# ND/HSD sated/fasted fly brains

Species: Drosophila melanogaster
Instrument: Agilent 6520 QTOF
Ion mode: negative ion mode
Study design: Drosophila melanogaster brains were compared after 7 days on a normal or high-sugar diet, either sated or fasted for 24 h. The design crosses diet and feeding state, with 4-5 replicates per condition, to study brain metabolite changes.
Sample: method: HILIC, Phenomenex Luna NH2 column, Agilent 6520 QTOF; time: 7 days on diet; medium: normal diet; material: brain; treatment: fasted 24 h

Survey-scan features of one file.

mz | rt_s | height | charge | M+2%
186.113 | 104 | 7.0e3 | 1 | -
413.290 | 104 | 5.0e3 | 1 | -
323.233 | 104 | 4.1e3 | - | -
844.593 | 105 | 2.5e4 | 1 | 48
341.245 | 105 | 4.8e3 | - | -
377.221 | 105 | 3.3e3 | - | -
332.233 | 105 | 2.8e3 | - | -
830.601 | 105 | 1.9e3 | 1 | 70
411.274 | 105 | 1.9e3 | 1 | -
816.571 | 106 | 3.5e4 | 1 | 104
842.583 | 106 | 3.0e4 | 1 | -
840.573 | 106 | 1.8e4 | 1 | -
790.556 | 106 | 1.1e4 | 1 | 71
356.280 | 106 | 1.1e4 | 1 | -
814.558 | 106 | 1.0e4 | 1 | -
354.264 | 106 | 8.3e3 | 1 | -
838.557 | 106 | 3.4e3 | 1 | -
804.574 | 106 | 2.0e3 | 1 | 57
794.554 | 107 | 3.8e3 | - | -
788.542 | 107 | 3.6e3 | 1 | -
697.478 | 108 | 2.1e3 | - | -
764.534 | 108 | 2.0e3 | - | -
980.017 | 110 | 2.8e5 | 1 | 4
805.985 | 110 | 3.7e4 | 1 | 2
1040.038 | 110 | 2.2e4 | 1 | -
880.022 | 110 | 3.3e3 | - | -
821.580 | 111 | 5.3e3 | 1 | -
793.556 | 111 | 3.3e3 | - | -
695.312 | 112 | 3.0e4 | 1 | -
742.538 | 112 | 3.0e4 | 1 | 23
740.524 | 112 | 2.7e4 | 1 | -
726.544 | 112 | 2.4e4 | 1 | -
728.559 | 112 | 2.3e4 | 1 | 18
714.508 | 112 | 1.7e4 | 1 | -
738.508 | 112 | 1.5e4 | 1 | -
716.523 | 112 | 1.2e4 | 1 | 16
712.492 | 112 | 8.1e3 | 1 | -
659.511 | 112 | 5.2e3 | 1 | -
340.285 | 112 | 3.7e3 | - | -
736.492 | 112 | 3.1e3 | 1 | -
702.535 | 112 | 2.1e3 | 1 | -
687.544 | 113 | 8.2e3 | 1 | 29
580.340 | 115 | 3.3e3 | - | -
624.563 | 117 | 7.2e3 | 1 | -
564.343 | 117 | 3.8e3 | 1 | -
253.092 | 117 | 3.3e3 | - | -
595.540 | 117 | 2.6e3 | - | -
598.512 | 117 | 2.5e3 | - | -
232.924 | 117 | 2.5e3 | - | -
623.572 | 118 | 4.8e3 | - | -
651.604 | 118 | 3.4e3 | 1 | 19
535.519 | 119 | 3.2e3 | - | -
59.015 | 120 | 1.8e4 | - | -
205.159 | 120 | 6.6e3 | 1 | -
563.551 | 120 | 6.2e3 | - | -
626.556 | 120 | 2.4e3 | - | -
591.583 | 121 | 3.9e3 | - | -
565.541 | 121 | 3.8e3 | 1 | -
564.540 | 124 | 9.5e3 | - | -
603.520 | 124 | 3.2e3 | - | -
571.495 | 125 | 5.8e3 | - | -
536.508 | 125 | 4.4e3 | - | -
239.060 | 125 | 2.9e3 | 1 | 16
592.580 | 125 | 2.7e3 | 1 | -
572.485 | 127 | 8.2e3 | 1 | -
341.249 | 127 | 3.7e3 | - | -
570.469 | 127 | 2.0e3 | - | -
599.527 | 128 | 1.2e4 | - | -
282.277 | 129 | 2.7e4 | 1 | 2
627.557 | 129 | 9.1e3 | 1 | 50
323.234 | 129 | 3.7e3 | - | -
223.028 | 129 | 3.0e3 | - | -
697.477 | 129 | 2.2e3 | 1 | -
336.327 | 130 | 2.3e4 | 1 | 6
600.516 | 130 | 1.9e4 | 1 | 49
279.250 | 130 | 1.4e4 | - | -
300.270 | 130 | 1.3e4 | 1 | -
296.259 | 130 | 1.2e4 | 1 | -
294.243 | 130 | 9.1e3 | 1 | -
574.488 | 130 | 4.7e3 | 1 | -
699.495 | 130 | 2.2e3 | 1 | -
292.227 | 131 | 8.9e3 | 1 | -
276.233 | 132 | 3.0e3 | - | -
332.231 | 132 | 2.5e3 | - | -
280.265 | 133 | 4.7e5 | 1 | -
278.248 | 133 | 5.9e4 | - | -
150.933 | 133 | 4.3e3 | - | -
372.278 | 133 | 3.7e3 | 1 | -
377.219 | 133 | 3.3e3 | - | -
308.295 | 133 | 3.2e3 | - | -
255.241 | 134 | 2.7e3 | - | -
310.238 | 134 | 2.7e3 | - | -
298.259 | 136 | 2.3e3 | - | -
254.248 | 137 | 7.2e3 | - | -
445.196 | 137 | 2.3e3 | - | -
152.930 | 138 | 2.8e3 | - | -
176.067 | 139 | 1.9e3 | - | -
423.326 | 140 | 2.8e3 | - | -
348.229 | 145 | 2.2e3 | - | -
312.254 | 147 | 3.5e3 | 1 | -
1002.923 | 147 | 2.8e3 | 1 | -
255.235 | 147 | 2.7e3 | 1 | -
1000.925 | 147 | 2.6e3 | - | -
1040.039 | 148 | 1.5e4 | 1 | 9
314.269 | 148 | 2.4e3 | - | -
186.973 | 148 | 2.4e3 | - | -
966.998 | 152 | 5.4e4 | 1 | 3
966.001 | 152 | 4.1e4 | - | -
955.972 | 152 | 2.9e4 | 1 | 33
996.011 | 152 | 1.5e4 | 1 | 5
982.992 | 152 | 1.5e4 | 1 | -
999.921 | 152 | 1.4e4 | - | -
1001.919 | 152 | 1.4e4 | - | -
1033.988 | 152 | 5.5e3 | 1 | -
1015.983 | 152 | 5.0e3 | 1 | 14
171.138 | 154 | 2.1e3 | - | -
235.180 | 155 | 5.4e3 | - | -
178.086 | 155 | 2.5e3 | - | -
143.107 | 155 | 2.3e3 | - | -
119.036 | 156 | 1.5e4 | 1 | 7
794.548 | 156 | 4.0e3 | 1 | 21
697.479 | 156 | 2.0e3 | 1 | -
233.154 | 157 | 3.2e4 | 1 | -
846.601 | 157 | 6.0e3 | 1 | 24
793.554 | 157 | 3.8e3 | - | -
303.203 | 157 | 3.4e3 | 1 | -
264.160 | 158 | 2.7e4 | 1 | 2
816.572 | 158 | 2.7e4 | 1 | -
842.584 | 158 | 1.7e4 | 1 | -
840.574 | 158 | 1.2e4 | 1 | -
819.581 | 158 | 1.1e4 | 1 | 34
790.555 | 158 | 9.8e3 | 1 | -
814.559 | 158 | 7.5e3 | 1 | -
845.597 | 158 | 6.6e3 | - | -
151.039 | 158 | 4.5e3 | - | -
788.544 | 158 | 4.3e3 | 1 | -
838.560 | 158 | 2.7e3 | 1 | -
278.175 | 158 | 2.0e3 | - | -
176.070 | 159 | 1.1e4 | 1 | -
578.345 | 160 | 1.5e4 | 1 | 102
582.352 | 160 | 7.6e3 | 1 | 25
435.251 | 160 | 2.4e3 | - | -
554.338 | 161 | 1.3e4 | 1 | -
552.329 | 161 | 7.9e3 | 1 | -
556.325 | 161 | 6.9e3 | 1 | 14
433.235 | 161 | 2.2e3 | - | -
409.234 | 161 | 2.1e3 | - | -
564.343 | 163 | 5.1e3 | 1 | -
192.066 | 163 | 3.0e3 | - | -
255.232 | 163 | 2.7e3 | - | -
248.972 | 163 | 2.7e3 | - | -
695.310 | 167 | 2.5e3 | - | -
756.589 | 170 | 2.0e4 | 1 | 19
754.575 | 170 | 1.8e4 | 1 | -
728.560 | 171 | 5.4e5 | 1 | 17
726.545 | 171 | 4.4e5 | 1 | -
702.542 | 171 | 3.3e4 | 1 | 14
770.568 | 171 | 6.0e3 | 1 | -
724.525 | 171 | 5.0e3 | 1 | -
768.556 | 171 | 3.8e3 | 1 | -
277.217 | 171 | 3.4e3 | - | -
281.254 | 171 | 3.1e3 | - | -
772.580 | 171 | 2.6e3 | - | -
742.539 | 172 | 6.3e5 | 1 | 25
740.524 | 172 | 5.1e5 | 1 | -
738.508 | 172 | 2.5e5 | 1 | -
716.523 | 172 | 2.4e5 | 1 | 14
700.526 | 172 | 1.2e4 | 1 | -
720.503 | 172 | 9.7e3 | 1 | 46
698.513 | 172 | 8.2e3 | 1 | -
279.233 | 172 | 6.2e3 | - | -
768.551 | 172 | 3.2e3 | 1 | -
714.508 | 173 | 2.9e5 | 1 | -
712.492 | 173 | 1.2e5 | 1 | -
736.492 | 173 | 4.4e4 | 1 | -
734.477 | 173 | 7.8e3 | 1 | -
688.493 | 174 | 1.9e4 | 1 | -
686.476 | 174 | 1.2e4 | - | -
710.476 | 174 | 5.8e3 | 1 | -
580.339 | 180 | 3.7e3 | 1 | -
278.248 | 181 | 2.3e3 | - | -
281.266 | 182 | 3.1e3 | - | -
473.306 | 183 | 2.0e3 | 1 | -
687.544 | 185 | 7.3e4 | 1 | 23
583.365 | 187 | 2.3e3 | 1 | -
285.100 | 187 | 2.0e3 | - | -
685.528 | 188 | 7.8e3 | 1 | -
659.512 | 190 | 5.7e4 | 1 | 25
633.494 | 191 | 6.4e3 | 1 | 9
134.047 | 191 | 2.0e3 | - | -
555.335 | 192 | 3.0e3 | 1 | -
657.497 | 193 | 1.4e4 | 1 | -
631.481 | 194 | 2.5e4 | 1 | -
207.069 | 194 | 8.0e3 | - | -
629.466 | 197 | 3.3e3 | 1 | -
279.038 | 205 | 3.0e3 | - | -
466.329 | 207 | 2.2e4 | 1 | 5
480.308 | 209 | 4.1e4 | 1 | 5
281.251 | 211 | 2.6e3 | 1 | -
500.274 | 211 | 2.3e3 | - | -
